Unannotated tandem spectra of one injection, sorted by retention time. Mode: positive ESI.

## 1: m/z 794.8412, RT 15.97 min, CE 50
m/z (Th),abundance
110.0714,100
576.2604,50
788.2988,46

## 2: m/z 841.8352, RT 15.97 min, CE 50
m/z (Th),abundance
466.2797,24
467.1887,28
476.2617,24
538.2241,27
553.3123,36
637.3252,26
654.3561,100
655.3627,35
656.3655,30
749.4467,38
750.4344,25
767.4378,66
768.4484,43
772.4251,31

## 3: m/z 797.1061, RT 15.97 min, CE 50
m/z (Th),abundance
467.1877,41
553.3135,45
554.3046,24
636.8433,22
637.3191,26
654.3558,100
655.3608,39
656.3638,34
726.3854,22
749.4445,40
767.4443,66
768.4363,30
772.4263,27
791.4400,31

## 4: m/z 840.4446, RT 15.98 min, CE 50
m/z (Th),abundance
467.1849,40
509.1046,39
654.3621,100
672.9669,47
767.4434,97
837.4545,41

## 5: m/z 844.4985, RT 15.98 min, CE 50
m/z (Th),abundance
449.4199,69
499.8190,66
655.3602,100

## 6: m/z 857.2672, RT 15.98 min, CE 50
m/z (Th),abundance
856.6850,67
897.1630,60
913.7043,100
933.8128,77
1049.9436,70
2089.4690,66

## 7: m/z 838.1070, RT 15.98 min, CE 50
m/z (Th),abundance
110.0713,100
120.0808,57
129.1018,39
241.9414,26
302.8866,27
427.0422,29

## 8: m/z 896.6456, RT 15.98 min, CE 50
m/z (Th),abundance
422.6490,68
526.5577,100
654.3602,90

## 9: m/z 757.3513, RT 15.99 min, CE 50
m/z (Th),abundance
467.1863,38
514.2761,37
536.2926,41
538.2231,43
553.3055,43
636.8491,58
654.3594,100
693.3867,49
749.4448,55

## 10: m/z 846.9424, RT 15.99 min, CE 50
m/z (Th),abundance
587.9745,47
654.3529,100
767.4484,55

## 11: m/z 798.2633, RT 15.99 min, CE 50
m/z (Th),abundance
644.9250,48
767.4523,100

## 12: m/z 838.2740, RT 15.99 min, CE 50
m/z (Th),abundance
110.0714,100
120.0804,63
126.0488,39
129.1026,69
269.8137,41
286.1447,39
525.4274,40

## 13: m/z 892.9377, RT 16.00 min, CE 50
m/z (Th),abundance
492.2166,55
548.3286,44
641.3576,43
654.3593,100
685.4893,41
708.3664,44
767.4480,89
867.4747,52

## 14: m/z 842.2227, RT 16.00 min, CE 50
m/z (Th),abundance
553.3171,48
654.3538,71
767.4518,100
784.4190,55
820.4805,72

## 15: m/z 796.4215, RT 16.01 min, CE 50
m/z (Th),abundance
553.3083,86
654.3591,100
727.4725,49
767.4467,69
772.4248,46

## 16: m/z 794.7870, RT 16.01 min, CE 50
m/z (Th),abundance
84.0803,50
110.0710,100
117.1125,43
122.9073,50
270.3348,51
275.9987,42
497.0893,50
555.0933,44

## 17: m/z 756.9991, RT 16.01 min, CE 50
m/z (Th),abundance
467.1873,61
467.2672,59
538.2319,78
553.3138,70
637.3464,87
654.3632,100
655.3646,90

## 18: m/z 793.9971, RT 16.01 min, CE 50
m/z (Th),abundance
84.0807,100
110.0709,72
513.7164,62
549.5972,75
632.0065,60

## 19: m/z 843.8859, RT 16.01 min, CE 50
m/z (Th),abundance
559.5482,48
654.3705,75
750.4221,59
767.4499,100

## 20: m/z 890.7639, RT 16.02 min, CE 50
m/z (Th),abundance
467.1900,26
538.2289,26
553.3115,45
637.3310,25
654.3589,86
655.3657,33
749.4427,27
767.4401,100
768.4498,37
772.4267,35
772.9275,26
773.4318,24
820.4832,34
866.4995,42

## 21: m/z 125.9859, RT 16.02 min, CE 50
m/z (Th),abundance
40.6572,37
42.2101,42
46.5757,41
68.8536,38
69.6505,38
84.9028,40
84.9595,56
108.0443,100
112.3786,41

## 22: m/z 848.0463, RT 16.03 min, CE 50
m/z (Th),abundance
440.7347,92
464.9321,96
472.4203,89
483.8872,85
490.1021,85
512.6163,85
553.4994,85
673.4297,94
695.9507,98
698.3416,100
767.4480,94
791.4404,95
843.7550,96

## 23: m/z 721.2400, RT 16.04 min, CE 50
m/z (Th),abundance
1055.5752,100
1106.9551,78
1166.1069,96
1735.2118,79

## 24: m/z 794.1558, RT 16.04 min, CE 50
m/z (Th),abundance
84.0803,100
110.0713,81
150.1786,53
294.0755,54
366.8078,62
519.3550,61
668.8674,52

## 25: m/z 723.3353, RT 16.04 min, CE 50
m/z (Th),abundance
1044.5743,69
1797.9783,83
1896.7351,83
3413.7839,82
3837.3276,100

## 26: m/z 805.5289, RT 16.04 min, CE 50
m/z (Th),abundance
472.0017,94
479.1834,81
488.1799,85
501.5476,86
515.7701,87
541.7107,92
567.8014,100
575.9963,82
619.3693,90
627.9644,84
651.5067,93
668.7972,91
703.5297,82
763.2622,95

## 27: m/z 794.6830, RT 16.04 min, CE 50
m/z (Th),abundance
84.0811,60
110.0714,100
120.0813,53
131.0308,48
599.6662,49
687.9980,50
786.8152,48

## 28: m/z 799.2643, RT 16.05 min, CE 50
m/z (Th),abundance
553.3054,50
593.3151,46
609.3301,47
654.3575,49
767.4465,100
772.9427,55
795.8995,67

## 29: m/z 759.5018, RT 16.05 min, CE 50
m/z (Th),abundance
607.3398,100

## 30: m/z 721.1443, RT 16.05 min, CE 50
m/z (Th),abundance
499.9662,95
510.2506,97
679.3721,100

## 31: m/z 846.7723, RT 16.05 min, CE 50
m/z (Th),abundance
409.2303,77
526.8169,80
654.3597,97
767.4368,100

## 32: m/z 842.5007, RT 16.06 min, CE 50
m/z (Th),abundance
654.3658,87
655.3527,52
767.4337,100
772.9444,57

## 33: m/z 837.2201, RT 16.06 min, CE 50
m/z (Th),abundance
700.0389,100

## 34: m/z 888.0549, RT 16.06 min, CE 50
m/z (Th),abundance
110.0711,100
120.0814,36
129.1028,32
277.1150,17

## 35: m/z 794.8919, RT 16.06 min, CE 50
m/z (Th),abundance
84.0807,64
110.0715,100
143.1701,58
361.1378,76

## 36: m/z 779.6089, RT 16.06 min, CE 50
m/z (Th),abundance
639.9553,88
725.9165,100

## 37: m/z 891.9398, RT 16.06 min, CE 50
m/z (Th),abundance
455.4229,38
654.3586,100
750.4029,49
767.4408,71
866.5043,62
890.0623,74

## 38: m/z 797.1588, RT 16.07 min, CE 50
m/z (Th),abundance
445.2097,25
467.1888,37
524.2452,25
553.3098,50
637.3301,33
654.3572,94
655.3627,42
656.3685,31
693.3865,38
749.4418,27
767.4436,100
768.4422,46
772.9308,31
773.4388,25

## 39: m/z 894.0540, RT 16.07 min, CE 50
m/z (Th),abundance
578.3158,78
653.8448,63
654.3641,97
696.3818,65
714.7711,67
767.4468,100
883.4302,62

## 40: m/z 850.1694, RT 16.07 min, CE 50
m/z (Th),abundance
588.1639,84
654.3602,99
767.4429,100

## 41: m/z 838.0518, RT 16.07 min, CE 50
m/z (Th),abundance
110.0716,100
263.7644,29
557.9102,27
611.2487,29

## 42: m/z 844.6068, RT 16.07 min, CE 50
m/z (Th),abundance
410.6642,57
654.3690,100
770.6268,69
842.1544,65

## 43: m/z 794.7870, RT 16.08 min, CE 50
m/z (Th),abundance
84.0806,100
102.1243,64
272.2882,73
364.3796,75
555.6704,72

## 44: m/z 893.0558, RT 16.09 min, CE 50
m/z (Th),abundance
477.2461,55
654.3604,92
767.4542,100
779.0256,48

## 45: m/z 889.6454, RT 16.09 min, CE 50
m/z (Th),abundance
546.2996,96
757.1330,100

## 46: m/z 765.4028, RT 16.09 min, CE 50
m/z (Th),abundance
795.1133,100
896.4550,90
962.2784,89

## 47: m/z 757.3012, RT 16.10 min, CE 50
m/z (Th),abundance
467.1876,46
476.2616,32
485.2697,33
543.2935,32
553.3126,59
554.2932,32
626.4960,35
654.3604,100
656.3723,38
750.4070,41

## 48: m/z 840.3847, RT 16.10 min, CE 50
m/z (Th),abundance
654.3593,98
767.4490,100
776.6868,57

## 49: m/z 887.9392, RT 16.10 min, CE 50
m/z (Th),abundance
515.4975,100
777.0583,99

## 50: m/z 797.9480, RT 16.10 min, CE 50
m/z (Th),abundance
654.3564,100
767.4421,57
768.4477,72

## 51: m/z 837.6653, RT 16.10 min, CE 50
m/z (Th),abundance
110.0716,100
120.0810,33
129.1022,42
191.1431,30
378.9630,29
512.5842,30

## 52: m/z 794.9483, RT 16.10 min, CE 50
m/z (Th),abundance
94.7550,53
95.6971,42
97.4939,48
110.0708,100
155.7268,43
161.8353,46
228.4358,51

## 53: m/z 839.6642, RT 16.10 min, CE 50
m/z (Th),abundance
93.0444,22
110.0712,100
120.0811,36
129.1029,40

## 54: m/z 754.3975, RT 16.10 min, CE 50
m/z (Th),abundance
91.4451,91
654.6475,100

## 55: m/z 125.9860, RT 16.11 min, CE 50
m/z (Th),abundance
41.1839,39
50.9480,42
84.9600,100
108.0445,99

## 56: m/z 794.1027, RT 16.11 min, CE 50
m/z (Th),abundance
86.0962,64
94.0526,55
110.0710,100
129.1022,70
324.1916,62
444.7228,62
527.1675,52
702.4246,60

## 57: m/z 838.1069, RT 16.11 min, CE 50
m/z (Th),abundance
110.0712,100
129.1015,41
144.4147,35
156.2153,37
170.8678,39
234.6738,36
434.5389,43

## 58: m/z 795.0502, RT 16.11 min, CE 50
m/z (Th),abundance
84.0804,91
110.0711,100
129.1024,76
137.1711,68
362.8668,76
473.4351,83
674.3815,71

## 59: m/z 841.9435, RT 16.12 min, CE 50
m/z (Th),abundance
467.1910,41
553.3083,44
554.2937,34
654.3571,100
655.3598,41
656.3703,29
749.4432,27
750.4393,25
767.4429,76
768.4471,50
772.9307,28
773.4299,28
813.4233,25
820.4724,32

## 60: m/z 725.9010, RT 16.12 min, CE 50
m/z (Th),abundance
84.0808,76
110.0714,100
129.1017,38
324.9477,31
359.7678,30
572.2958,32
720.5809,33

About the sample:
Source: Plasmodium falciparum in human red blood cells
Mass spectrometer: Thermo Orbitrap Exploris 240
This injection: health: infected; strain: PfD7-GFP; material: red blood cells; dose: 41 µM; time: 12 h; chromatography: HILIC; Atlantis Premier BEH Z-HILIC (100 x 2.1mm, 1.7um)
Dataset: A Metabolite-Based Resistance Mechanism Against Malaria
